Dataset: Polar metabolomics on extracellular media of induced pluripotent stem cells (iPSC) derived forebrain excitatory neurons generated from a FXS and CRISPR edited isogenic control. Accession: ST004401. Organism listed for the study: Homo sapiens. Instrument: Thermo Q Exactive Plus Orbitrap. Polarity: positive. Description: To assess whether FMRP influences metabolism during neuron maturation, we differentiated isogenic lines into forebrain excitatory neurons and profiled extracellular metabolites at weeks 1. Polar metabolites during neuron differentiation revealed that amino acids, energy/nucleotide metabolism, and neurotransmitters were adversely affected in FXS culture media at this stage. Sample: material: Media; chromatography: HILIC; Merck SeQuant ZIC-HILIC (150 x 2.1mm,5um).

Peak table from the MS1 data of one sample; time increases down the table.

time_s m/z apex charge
761 210.109 1.7e5 -
761 477.271 9.7e4 -
761 82.066 7.6e4 -
761 483.275 6.3e4 -
761 402.164 5.2e4 -
761 413.213 2.5e4 -
761 195.113 2.2e4 -
762 315.188 2.6e5 1
762 337.170 2.3e5 -
762 136.106 1.8e5 -
762 112.076 1.4e5 -
762 413.164 7.8e4 -
762 499.253 6.5e4 -
762 85.065 5.3e4 -
762 457.128 5.3e4 -
762 293.218 4.6e4 -
762 150.091 4.4e4 -
762 216.066 3.9e4 -
763 359.164 1.6e5 -
763 203.223 1.2e5 -
763 89.098 1.1e5 -
763 89.108 8.9e4 -
763 137.071 7.2e4 -
763 435.146 6.7e4 -
763 173.129 5.0e4 -
763 600.283 4.5e4 -
763 156.150 4.4e4 -
763 349.138 4.1e4 -
763 178.035 3.4e4 -
763 444.237 3.3e4 -
765 70.066 3.1e5 -
765 153.133 2.9e5 -
765 331.165 1.7e5 -
765 140.068 9.0e4 -
765 267.113 8.8e4 -
765 212.084 8.8e4 -
765 505.257 8.3e4 -
765 423.183 7.7e4 -
765 213.094 7.3e4 -
765 212.087 6.5e4 -
765 451.124 5.9e4 -
765 257.147 4.4e4 -
765 527.252 4.2e4 -
765 85.078 3.8e4 -
765 90.055 3.7e4 -
765 582.273 3.4e4 -
765 306.217 3.4e4 -
765 181.097 3.0e4 -
765 291.024 2.9e4 -
766 250.051 3.8e5 -
766 148.110 1.6e5 -
766 265.139 1.2e5 -
766 130.092 9.4e4 -
766 182.085 8.1e4 -
766 266.079 6.1e4 -
766 147.121 5.8e4 -
766 429.142 5.5e4 -
766 377.162 3.8e4 -
766 220.040 3.7e4 -
766 130.093 3.7e4 -
766 105.074 3.6e4 -
766 190.134 2.9e4 -
766 112.089 2.1e4 -
768 130.082 9.3e4 -
768 267.059 5.4e4 -
768 147.984 5.1e4 -
768 147.103 3.6e4 -
769 225.052 1.1e5 -
769 129.074 5.5e4 -
769 393.139 4.0e4 -
769 283.043 3.3e4 -
771 263.146 5.1e4 -
771 147.055 3.2e4 -
771 211.072 3.2e4 -
771 331.016 3.1e4 -
771 186.149 3.0e4 -
771 252.048 3.0e4 -
771 74.102 2.4e4 -
772 155.154 5.1e5 -
772 95.061 4.8e5 -
772 120.081 4.8e5 -
772 372.319 4.1e5 -
772 122.072 3.9e5 -
772 365.105 3.8e5 -
772 132.066 2.0e5 -
772 143.118 1.6e5 -
772 101.108 1.5e5 -
772 259.190 1.3e5 -
772 265.046 1.1e5 -
772 279.102 9.9e4 -
772 171.138 9.8e4 -
772 118.082 9.4e4 -
772 400.244 9.2e4 -
772 93.045 8.3e4 -
772 279.093 8.2e4 -
772 150.027 6.7e4 -
772 251.070 6.5e4 -
772 237.196 5.7e4 -
772 185.128 5.5e4 -
772 209.128 4.7e4 -
